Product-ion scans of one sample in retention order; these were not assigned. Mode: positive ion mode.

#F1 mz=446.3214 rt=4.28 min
peak|mass|I(rel)
1|430.3434|999
2|233.0842|848
3|446.3211|644
4|323.1836|380
5|158.1210|321
6|428.3201|272
7|172.1366|220
8|128.0743|211
9|444.2785|202
10|431.3429|194

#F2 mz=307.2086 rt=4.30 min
peak|mass|I(rel)
1|182.1225|999
2|122.0995|647
3|247.1873|169
4|164.1113|133
5|183.1259|84
6|126.0943|67
7|123.1034|62
8|290.2188|42
9|108.0832|38
10|83.0873|38

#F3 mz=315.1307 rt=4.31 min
peak|mass|I(rel)
1|149.0637|999
2|105.0362|362
3|150.0666|100
4|242.1621|51
5|209.1246|37
6|125.0628|30
7|95.0866|28
8|121.1047|24
9|106.0403|24
10|93.0712|21

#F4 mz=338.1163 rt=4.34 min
peak|mass|I(rel)
1|336.1952|999
2|335.1915|379
3|273.1078|291
4|338.1167|204
5|291.1192|140
6|290.2210|96
7|312.9388|75
8|272.2083|72
9|182.1212|68
10|255.0965|61

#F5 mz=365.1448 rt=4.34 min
peak|mass|I(rel)
1|180.1068|999
2|365.1460|331
3|178.1265|148
4|363.2226|137
5|346.2458|122
6|181.1085|118
7|238.1504|91
8|238.0807|76
9|126.0940|75
10|256.0931|67

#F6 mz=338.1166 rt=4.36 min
peak|mass|I(rel)
1|336.1942|999
2|291.1199|887
3|273.1074|643
4|338.1183|616
5|255.0961|519
6|321.2614|500
7|335.1875|455
8|336.2621|410
9|303.2500|249
10|243.0956|220

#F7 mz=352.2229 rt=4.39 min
peak|mass|I(rel)
1|316.1987|999
2|352.2249|669
3|334.2112|559
4|335.2793|365
5|288.2015|220
6|317.2017|171
7|350.2125|151
8|335.2116|138
9|333.2164|102
10|215.0294|94

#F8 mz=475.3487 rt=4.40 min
peak|mass|I(rel)
1|142.1627|999
2|286.2086|463
3|184.1742|434
4|261.1172|426
5|172.1371|309
6|304.2201|297
7|262.1203|270
8|186.1536|163
9|234.0891|120
10|143.1653|113

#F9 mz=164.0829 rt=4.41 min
peak|mass|I(rel)
1|105.0369|999
2|95.0516|276
3|77.0401|167
4|106.0418|92
5|84.9609|65
6|141.0261|23

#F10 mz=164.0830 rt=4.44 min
peak|mass|I(rel)
1|105.0372|999
2|95.0516|358
3|77.0405|181
4|106.0425|54
5|84.9612|48
6|100.9949|23
7|142.9929|23

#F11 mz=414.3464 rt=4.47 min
peak|mass|I(rel)
1|414.3461|999
2|149.0628|261
3|105.0358|221
4|197.0170|102
5|215.0274|92
6|296.1071|67
7|313.0999|66
8|258.1102|61
9|150.0696|48
10|154.1255|43

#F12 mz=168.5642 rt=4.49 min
peak|mass|I(rel)
1|105.0370|999
2|95.0502|234
3|77.0406|229
4|84.9610|224
5|115.0093|126
6|112.9939|125
7|133.0198|122
8|151.0318|94
9|56.9668|82
10|106.0443|65

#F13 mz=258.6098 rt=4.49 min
peak|mass|I(rel)
1|105.0361|999
2|215.0286|993
3|197.0174|703
4|179.0063|407
5|163.0796|311
6|160.9954|186
7|216.0314|95
8|106.0396|92
9|211.0329|84
10|233.0397|67

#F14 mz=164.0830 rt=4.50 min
peak|mass|I(rel)
1|105.0372|999
2|95.0511|250
3|77.0404|239
4|106.0405|71
5|96.0549|29

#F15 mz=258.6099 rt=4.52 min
peak|mass|I(rel)
1|105.0361|999
2|215.0281|967
3|197.0174|694
4|179.0063|411
5|163.0798|308
6|160.9953|180
7|106.0396|91
8|216.0318|88
9|95.0513|76
10|211.0331|64

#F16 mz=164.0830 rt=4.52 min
peak|mass|I(rel)
1|105.0372|999
2|95.0509|261
3|77.0406|212
4|106.0398|85

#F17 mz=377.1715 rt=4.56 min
peak|mass|I(rel)
1|258.1086|999
2|215.0283|625
3|295.0932|410
4|197.0177|374
5|105.0357|328
6|313.1040|277
7|179.0065|224
8|197.0883|193
9|209.0740|138
10|206.0939|127

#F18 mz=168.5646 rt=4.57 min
peak|mass|I(rel)
1|105.0373|999
2|112.9940|355
3|77.0408|263
4|149.0169|229
5|95.0506|211
6|84.9620|175
7|133.0213|152
8|115.0104|144
9|131.0043|137
10|151.0322|90

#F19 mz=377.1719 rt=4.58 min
peak|mass|I(rel)
1|258.1086|999
2|215.0284|646
3|295.0934|552
4|197.0176|435
5|313.1044|296
6|105.0360|256
7|179.0065|248
8|197.0886|237
9|160.9956|132
10|191.0641|114

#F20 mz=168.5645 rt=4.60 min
peak|mass|I(rel)
1|105.0371|999
2|112.9942|352
3|95.0515|315
4|131.0051|289
5|149.0160|199
6|115.0099|163
7|77.0401|152
8|133.0212|151
9|151.0318|147
10|84.9613|96

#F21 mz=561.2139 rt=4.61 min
peak|mass|I(rel)
1|323.0886|999
2|341.0999|796
3|313.1036|558
4|295.0930|443
5|215.0286|347
6|197.0176|190
7|324.0921|176
8|342.1024|134
9|179.0065|112
10|314.1061|81

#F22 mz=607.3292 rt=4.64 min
peak|mass|I(rel)
1|387.2150|999
2|369.2042|444
3|388.2182|215
4|366.1490|119
5|365.1451|96
6|351.1932|94
7|370.2073|91
8|287.1230|90
9|261.1166|76
10|247.0920|66

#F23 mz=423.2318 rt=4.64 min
peak|mass|I(rel)
1|421.2664|999
2|258.1075|443
3|295.0933|362
4|215.0274|336
5|420.2538|328
6|245.1455|303
7|125.0989|264
8|387.2495|236
9|417.1324|209
10|105.0353|204

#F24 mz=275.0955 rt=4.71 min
peak|mass|I(rel)
1|234.9562|999
2|252.9685|246
3|216.9459|149
4|275.0973|147
5|158.9297|121
6|198.9380|110
7|235.9578|108
8|157.0875|102
9|215.0268|88
10|133.1048|87

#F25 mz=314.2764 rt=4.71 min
peak|mass|I(rel)
1|128.1464|999
2|149.0628|490
3|105.0361|215
4|129.1502|81
5|150.0661|60

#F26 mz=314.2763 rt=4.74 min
peak|mass|I(rel)
1|128.1461|999
2|149.0632|318
3|105.0354|135
4|129.1493|61
5|150.0670|29
6|168.1422|28

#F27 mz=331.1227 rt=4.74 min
peak|mass|I(rel)
1|149.0628|999
2|331.1237|909
3|105.0361|380
4|150.0679|146
5|95.0878|107
6|107.0878|91
7|305.1359|59
8|251.0935|50
9|165.1428|48
10|81.0723|47

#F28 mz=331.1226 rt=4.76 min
peak|mass|I(rel)
1|149.0631|999
2|331.1233|900
3|105.0351|449
4|150.0668|193
5|177.0916|96
6|261.1158|65
7|121.1036|57
8|133.1012|49
9|165.1423|48
10|215.0277|48

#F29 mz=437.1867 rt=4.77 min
peak|mass|I(rel)
1|435.1718|999
2|235.1386|302
3|377.1658|205
4|175.1161|167
5|435.2823|156
6|435.2480|105
7|437.1840|102
8|317.1427|96
9|128.1461|47
10|236.1418|42

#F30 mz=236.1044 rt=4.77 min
peak|mass|I(rel)
1|105.0361|999
2|227.0640|651
3|189.0478|514
4|171.0380|278
5|209.0542|263
6|163.0793|196
7|201.0482|194
8|215.0278|180
9|153.0258|165
10|207.0616|165

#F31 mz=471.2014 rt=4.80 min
peak|mass|I(rel)
1|261.1158|999
2|263.0858|488
3|471.1992|374
4|301.1025|374
5|245.0751|355
6|233.0835|263
7|262.1184|170
8|319.1140|128
9|227.0637|122
10|259.0979|101

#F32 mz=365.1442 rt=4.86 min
peak|mass|I(rel)
1|365.1441|999
2|278.2165|437
3|363.2197|341
4|346.2802|208
5|363.1849|162
6|215.0263|153
7|347.2806|104
8|308.1803|104
9|279.2199|101
10|250.2183|100

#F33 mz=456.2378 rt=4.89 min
peak|mass|I(rel)
1|456.2363|999
2|453.2943|963
3|454.3227|914
4|453.3406|905
5|110.0632|821
6|180.1061|764
7|261.1133|698
8|124.1143|522
9|399.0870|450
10|296.2579|432

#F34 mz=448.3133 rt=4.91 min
peak|mass|I(rel)
1|128.1457|999
2|137.0627|228
3|204.0484|185
4|278.1436|157
5|124.0896|145
6|350.2386|134
7|129.1480|118
8|133.0669|111
9|445.2618|86
10|445.2879|81

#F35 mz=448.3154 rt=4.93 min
peak|mass|I(rel)
1|128.1464|999
2|204.0484|364
3|278.1458|363
4|133.0671|284
5|216.1422|284
6|150.0584|245
7|137.0634|230
8|234.2243|228
9|172.1362|221
10|134.0645|221

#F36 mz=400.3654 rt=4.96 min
peak|mass|I(rel)
1|400.3652|999
2|398.3497|550
3|398.2052|19
4|215.0265|15
5|149.0624|13

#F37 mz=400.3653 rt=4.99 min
peak|mass|I(rel)
1|400.3656|999
2|398.3497|337
3|105.0344|34
4|398.2018|32
5|215.0260|30
6|163.0797|25
7|149.0629|23
8|398.2888|21
9|197.0154|18
10|125.0977|14

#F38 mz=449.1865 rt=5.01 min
peak|mass|I(rel)
1|449.1872|999
2|333.1016|201
3|447.2910|144
4|142.1621|98
5|172.1370|56
6|154.1264|50
7|334.1055|46
8|137.0618|36
9|233.0800|23
10|446.3316|23

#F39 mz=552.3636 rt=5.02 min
peak|mass|I(rel)
1|552.3636|999
2|290.2177|278
3|549.3838|221
4|550.3420|131
5|550.3864|126
6|549.3203|96
7|382.2640|79
8|337.1128|76
9|291.2177|64
10|534.3486|56

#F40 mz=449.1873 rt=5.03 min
peak|mass|I(rel)
1|449.1866|999
2|142.1621|289
3|333.1007|231
4|447.2919|104
5|133.0685|91
6|334.1059|49
7|143.1647|44
8|137.0629|35
9|446.3227|28
10|229.0741|27

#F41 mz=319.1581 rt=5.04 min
peak|mass|I(rel)
1|319.1593|999
2|197.1188|176
3|105.0354|88
4|150.0674|75
5|302.2526|65
6|215.0280|60
7|261.1173|55
8|149.0613|50
9|303.2513|46
10|239.1503|40

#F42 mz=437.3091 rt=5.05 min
peak|mass|I(rel)
1|435.2802|999
2|437.3089|339
3|141.0684|328
4|123.0579|44
5|434.3324|35
6|434.2699|29
7|142.0701|20

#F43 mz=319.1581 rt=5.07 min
peak|mass|I(rel)
1|319.1588|999
2|197.1202|206
3|305.2666|197
4|261.1111|68
5|215.0266|44
6|317.1878|40
7|317.2297|38
8|149.0632|36
9|147.1210|32
10|105.0371|31

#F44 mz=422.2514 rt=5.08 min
peak|mass|I(rel)
1|130.0677|999
2|168.1055|357
3|180.1052|259
4|419.2493|114
5|131.0707|90
6|293.1925|83
7|420.2545|76
8|419.2846|42
9|420.3192|41
10|108.0827|38

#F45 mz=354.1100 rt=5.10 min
peak|mass|I(rel)
1|354.1096|999
2|335.2755|444
3|352.2252|302
4|215.0281|285
5|289.2752|240
6|317.2668|206
7|285.0705|197
8|336.2772|154
9|179.0046|150
10|197.0190|139

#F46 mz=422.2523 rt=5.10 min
peak|mass|I(rel)
1|130.0675|999
2|168.1050|273
3|180.1055|225
4|419.2482|164
5|420.2541|109
6|420.3156|86
7|419.2902|83
8|131.0715|80
9|169.1075|54
10|108.0807|47

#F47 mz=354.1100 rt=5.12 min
peak|mass|I(rel)
1|354.1117|999
2|335.2771|545
3|317.2666|250
4|352.2286|242
5|207.1866|237
6|289.2688|236
7|335.1973|228
8|215.0251|211
9|285.0661|194
10|197.0159|189

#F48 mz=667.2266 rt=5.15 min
peak|mass|I(rel)
1|353.1058|999
2|337.1113|559
3|354.1104|228
4|665.4178|135
5|338.1145|114
6|335.1903|44
7|664.4033|34
8|353.2342|29
9|180.1049|29
10|353.0385|27

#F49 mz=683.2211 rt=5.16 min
peak|mass|I(rel)
1|353.1061|999
2|365.1447|736
3|337.1096|700
4|366.1470|556
5|338.1135|470
6|681.4118|350
7|354.1072|152
8|680.4215|151
9|367.1438|141
10|681.3524|130

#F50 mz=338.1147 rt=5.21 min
peak|mass|I(rel)
1|336.2957|999
2|319.2788|474
3|338.1154|202
4|336.2292|161
5|320.2838|150
6|336.1920|146
7|294.2146|131
8|335.2843|100
9|291.2853|67
10|149.0274|66

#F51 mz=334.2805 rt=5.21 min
peak|mass|I(rel)
1|334.2809|999
2|149.0621|300
3|105.0357|95
4|80.0502|87
5|319.2809|68
6|150.0665|60
7|165.0589|44
8|332.2621|39
9|317.2168|33
10|121.0304|20

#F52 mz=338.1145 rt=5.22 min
peak|mass|I(rel)
1|336.2968|999
2|319.2823|471
3|336.2292|150
4|335.2835|149
5|320.2817|142
6|338.1161|139
7|336.1949|100
8|335.2265|65
9|291.2831|59
10|318.2547|52

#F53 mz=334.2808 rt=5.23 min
peak|mass|I(rel)
1|334.2802|999
2|149.0627|310
3|80.0513|101
4|105.0349|94
5|319.2804|86
6|150.0669|68
7|317.2180|40
8|165.0569|38
9|332.2715|26
10|121.0315|25

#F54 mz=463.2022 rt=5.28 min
peak|mass|I(rel)
1|463.2020|999
2|347.1173|121
3|461.2960|53
4|461.3422|50
5|348.1204|33
6|233.0827|25
7|170.1208|23
8|261.1165|21
9|460.3010|17
10|461.1945|13

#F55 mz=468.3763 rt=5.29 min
peak|mass|I(rel)
1|468.3768|999
2|261.1140|501
3|154.1254|361
4|172.1367|358
5|158.1201|315
6|326.2391|199
7|227.1315|170
8|233.0829|152
9|466.3657|142
10|140.1089|135

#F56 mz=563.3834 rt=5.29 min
peak|mass|I(rel)
1|563.3818|999
2|561.3500|169
3|337.1092|30
4|261.1145|25
5|560.3442|17
6|180.1040|15
7|323.1872|15
8|338.1124|14
9|233.0787|12
10|543.3178|12

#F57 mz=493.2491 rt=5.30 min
peak|mass|I(rel)
1|493.2495|999
2|491.3084|511
3|490.3573|139
4|180.1055|108
5|490.3010|92
6|233.0797|79
7|109.1037|68
8|249.1112|64
9|403.1539|64
10|385.1412|54

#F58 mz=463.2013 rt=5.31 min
peak|mass|I(rel)
1|463.2019|999
2|347.1166|164
3|461.2917|57
4|233.0831|52
5|461.3453|39
6|461.2630|35
7|348.1230|31
8|280.1959|22
9|460.3487|20
10|261.1150|16

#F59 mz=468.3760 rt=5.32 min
peak|mass|I(rel)
1|261.1144|999
2|468.3776|918
3|280.1982|491
4|158.1201|452
5|466.3591|423
6|233.0831|387
7|142.1607|333
8|172.1378|280
9|465.2276|228
10|465.2845|185

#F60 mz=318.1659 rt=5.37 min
peak|mass|I(rel)
1|180.1057|999
2|242.0743|564
3|224.0639|466
4|150.0667|199
5|206.0533|178
6|181.1100|174
7|105.0357|146
8|149.0620|145
9|80.0511|105
10|176.9999|83

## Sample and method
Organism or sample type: Homo sapiens
MS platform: impact
Method: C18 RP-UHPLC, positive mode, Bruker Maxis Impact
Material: Urine
Title: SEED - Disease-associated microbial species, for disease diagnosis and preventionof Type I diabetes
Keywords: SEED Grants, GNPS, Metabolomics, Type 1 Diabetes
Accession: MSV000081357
